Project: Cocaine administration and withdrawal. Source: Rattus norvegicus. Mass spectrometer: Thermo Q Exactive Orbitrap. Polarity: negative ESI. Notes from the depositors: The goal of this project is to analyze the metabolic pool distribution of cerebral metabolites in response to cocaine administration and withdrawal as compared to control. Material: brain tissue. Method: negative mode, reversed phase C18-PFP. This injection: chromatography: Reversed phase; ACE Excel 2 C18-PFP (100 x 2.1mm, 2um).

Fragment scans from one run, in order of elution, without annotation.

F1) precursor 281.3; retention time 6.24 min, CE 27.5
83.0 [5]  95.1 [3]
120.9 [7]  149.1 [2]
175.1 [2]  189.2 [4]
205.0 [3]  236.7 [2]
244.3 [2]  245.3 [9]
251.0 [2]  261.2 [4]
262.1 [21]  263.3 [68]
264.4 [11]  266.3 [2]
281.3 [100]

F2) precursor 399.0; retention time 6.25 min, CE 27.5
187.1 [16]  196.7 [2]
221.2 [3]  264.0 [3]
265.1 [4]  278.9 [2]
281.2 [39]  284.7 [2]
286.2 [3]  302.2 [8]
324.3 [4]  326.9 [12]
329.0 [3]  331.1 [100]
331.9 [4]  341.2 [5]
355.4 [3]  356.1 [4]
358.9 [3]  366.1 [4]
367.1 [12]  368.3 [4]
370.0 [30]  371.2 [15]
381.1 [4]  383.3 [3]
384.9 [7]

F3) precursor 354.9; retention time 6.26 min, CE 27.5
128.9 [4]  139.3 [3]
149.2 [3]  193.0 [4]
211.1 [3]  220.2 [2]
225.0 [15]  229.2 [4]
239.1 [6]  243.2 [2]
248.9 [10]  255.4 [2]
264.1 [3]  285.0 [8]
295.0 [25]  295.8 [5]
297.5 [7]  309.8 [19]
310.9 [100]  311.6 [5]
314.7 [7]  317.1 [5]
323.2 [5]  325.6 [4]
331.1 [12]  333.0 [8]
335.6 [4]  337.4 [10]
355.1 [4]

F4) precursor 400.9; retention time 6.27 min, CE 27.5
294.9 [91]  296.0 [5]
400.9 [100]

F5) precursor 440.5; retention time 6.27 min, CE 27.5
335.0 [6]  378.7 [5]
400.9 [100]

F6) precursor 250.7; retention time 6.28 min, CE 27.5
136.8 [5]  179.0 [5]
186.7 [5]  189.0 [31]
205.7 [18]  206.7 [100]
217.0 [2]  218.6 [3]
220.2 [7]  222.8 [3]
232.1 [4]  233.0 [6]
235.2 [11]

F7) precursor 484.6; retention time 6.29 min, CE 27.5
379.0 [9]  400.8 [13]
439.8 [3]  440.9 [100]
442.0 [4]  455.7 [5]
459.0 [5]  467.4 [3]

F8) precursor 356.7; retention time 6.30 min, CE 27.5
210.8 [3]  251.1 [2]
251.9 [2]  275.1 [6]
281.0 [2]  287.9 [6]
294.9 [100]  311.0 [22]
312.2 [42]  312.9 [42]
315.8 [2]  325.0 [4]
336.9 [15]  341.1 [4]
344.8 [3]

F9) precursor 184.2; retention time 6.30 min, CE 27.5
68.9 [2]  72.9 [2]
89.0 [52]  93.2 [4]
97.0 [12]  98.7 [3]
100.9 [19]  108.9 [6]
111.0 [2]  120.9 [5]
122.9 [4]  124.4 [4]
125.1 [13]  136.9 [2]
139.0 [100]  140.0 [6]
141.0 [14]  150.9 [6]
154.3 [6]  155.0 [9]
165.0 [35]  166.0 [4]
167.0 [17]

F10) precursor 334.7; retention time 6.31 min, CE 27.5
294.9 [100]  295.9 [3]

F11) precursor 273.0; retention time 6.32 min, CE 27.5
228.9 [100]

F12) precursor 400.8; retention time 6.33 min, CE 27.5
294.9 [87]  296.0 [3]
377.8 [8]  386.8 [2]
400.9 [100]

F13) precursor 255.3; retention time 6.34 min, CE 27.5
96.8 [3]  110.0 [2]
169.1 [2]  179.1 [2]
182.3 [2]  184.0 [5]
199.3 [3]  210.7 [9]
211.3 [10]  212.2 [2]
216.1 [3]  219.1 [2]
222.5 [3]  227.3 [2]
234.2 [3]  237.0 [61]
238.0 [2]  240.0 [2]
255.2 [100]

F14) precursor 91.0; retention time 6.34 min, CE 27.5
59.0 [5]  70.9 [5]
89.0 [4]  91.0 [100]

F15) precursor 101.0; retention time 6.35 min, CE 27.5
57.0 [23]  101.0 [100]

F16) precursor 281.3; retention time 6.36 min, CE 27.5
150.1 [5]  176.1 [3]
183.1 [4]  193.1 [2]
205.0 [4]  209.2 [7]
223.8 [8]  236.9 [100]
237.9 [7]  240.7 [32]
251.3 [2]  255.0 [9]
258.8 [18]  262.8 [56]
263.8 [20]  266.2 [2]
271.2 [5]  281.3 [6]

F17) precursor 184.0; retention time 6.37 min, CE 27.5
57.0 [4]  69.0 [11]
72.5 [3]  89.0 [79]
93.1 [2]  101.0 [16]
109.1 [20]  110.1 [3]
113.2 [2]  117.0 [3]
123.2 [6]  124.9 [3]
128.0 [2]  135.0 [3]
139.0 [100]  139.9 [14]
141.0 [8]  152.6 [6]
153.3 [10]  155.1 [8]
157.1 [3]  165.1 [45]
166.3 [20]  167.1 [2]
169.8 [3]

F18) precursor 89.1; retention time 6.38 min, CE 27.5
88.1 [8]  89.0 [100]

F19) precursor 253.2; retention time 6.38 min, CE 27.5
127.3 [4]  149.1 [5]
154.8 [3]  178.1 [3]
179.1 [2]  191.0 [2]
207.8 [3]  209.1 [7]
209.9 [2]  217.0 [6]
225.2 [3]  229.9 [4]
234.3 [17]  235.0 [100]
235.9 [11]  243.8 [2]
253.2 [27]

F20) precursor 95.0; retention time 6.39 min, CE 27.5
94.1 [10]  95.0 [100]

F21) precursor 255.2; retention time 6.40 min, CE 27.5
223.1 [2]  232.5 [2]
236.8 [100]  238.0 [4]
239.1 [4]  245.4 [2]
255.1 [21]

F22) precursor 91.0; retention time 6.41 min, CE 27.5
59.0 [6]  71.0 [9]
89.0 [3]  90.9 [100]

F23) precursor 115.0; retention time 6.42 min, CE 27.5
59.0 [1]  71.0 [6]
96.8 [2]  115.0 [100]

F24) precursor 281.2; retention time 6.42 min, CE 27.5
95.0 [4]  127.0 [3]
143.1 [3]  153.1 [5]
168.0 [3]  178.9 [5]
224.2 [8]  226.1 [4]
236.7 [74]  244.2 [2]
258.1 [20]  259.0 [3]
260.0 [6]  262.8 [100]
263.6 [24]  266.1 [2]
268.5 [11]  271.1 [28]
271.9 [8]  273.0 [12]
280.8 [32]  281.5 [5]

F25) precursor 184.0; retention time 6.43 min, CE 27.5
56.9 [7]  69.1 [8]
71.2 [8]  87.0 [4]
89.0 [57]  92.0 [9]
93.0 [26]  101.1 [16]
103.2 [2]  109.0 [13]
115.1 [3]  120.9 [4]
122.9 [4]  124.9 [4]
127.0 [4]  127.9 [4]
137.1 [6]  139.0 [100]
139.9 [13]  141.0 [15]
147.0 [3]  147.7 [3]
151.0 [11]  154.1 [3]
155.2 [7]  164.9 [71]
166.0 [8]  174.0 [5]
184.2 [5]

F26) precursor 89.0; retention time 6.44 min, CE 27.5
88.9 [100]

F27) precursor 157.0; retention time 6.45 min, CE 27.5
98.9 [1]  101.0 [1]
111.8 [2]  113.0 [7]
127.0 [1]  129.0 [1]
138.2 [2]  139.1 [5]
140.1 [1]  157.0 [100]

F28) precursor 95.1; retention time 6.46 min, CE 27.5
65.0 [1]  77.1 [1]
94.8 [100]

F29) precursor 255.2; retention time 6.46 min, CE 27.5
183.1 [3]  193.4 [2]
195.2 [3]  211.0 [2]
235.9 [5]  236.9 [100]
237.9 [5]  245.8 [7]
246.8 [4]  255.0 [27]

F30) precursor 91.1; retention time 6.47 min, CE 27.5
58.9 [6]  71.0 [6]
72.9 [1]  88.9 [1]
90.9 [100]

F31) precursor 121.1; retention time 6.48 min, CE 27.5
76.9 [3]  101.0 [1]
120.9 [100]

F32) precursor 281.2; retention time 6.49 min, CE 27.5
139.0 [5]  167.6 [4]
179.0 [2]  192.1 [5]
203.1 [7]  220.0 [7]
222.9 [5]  225.0 [3]
236.9 [11]  238.1 [4]
241.0 [2]  248.1 [4]
250.2 [4]  251.9 [6]
253.3 [4]  254.7 [5]
258.3 [10]  259.4 [5]
262.7 [100]  263.8 [10]
265.2 [4]  271.3 [16]
272.3 [7]  272.9 [5]
281.1 [19]

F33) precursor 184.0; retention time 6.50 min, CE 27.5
69.1 [7]  72.1 [4]
89.0 [49]  92.0 [3]
92.9 [7]  97.0 [5]
109.0 [15]  113.1 [4]
114.1 [3]  120.8 [2]
122.9 [18]  125.0 [9]
133.2 [3]  137.0 [4]
139.0 [100]  139.9 [17]
141.0 [13]  142.3 [7]
152.1 [6]  153.2 [7]
154.9 [13]  157.2 [5]
161.7 [9]  165.1 [42]
165.8 [22]  166.8 [3]
169.9 [15]  184.1 [5]

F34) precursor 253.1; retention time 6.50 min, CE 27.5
161.1 [3]  209.1 [4]
233.9 [11]  235.0 [100]
236.0 [6]  243.0 [4]
243.8 [5]  244.9 [4]
253.0 [11]

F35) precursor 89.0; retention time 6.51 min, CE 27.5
89.0 [100]

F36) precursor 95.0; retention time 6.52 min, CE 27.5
94.3 [13]  94.9 [100]

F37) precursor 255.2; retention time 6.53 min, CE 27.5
211.0 [4]  235.9 [9]
236.9 [100]  237.9 [10]
240.1 [4]  246.0 [21]
247.0 [9]  255.2 [32]

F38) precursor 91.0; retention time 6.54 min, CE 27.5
58.9 [5]  71.0 [5]
89.0 [5]  90.9 [100]

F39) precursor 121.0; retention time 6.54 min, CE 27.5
77.0 [4]  93.1 [1]
120.8 [100]

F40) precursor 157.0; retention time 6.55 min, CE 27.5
95.1 [1]  99.0 [1]
101.0 [1]  111.1 [2]
113.0 [9]  124.9 [1]
128.0 [1]  138.0 [1]
139.1 [7]  149.0 [1]
157.1 [100]
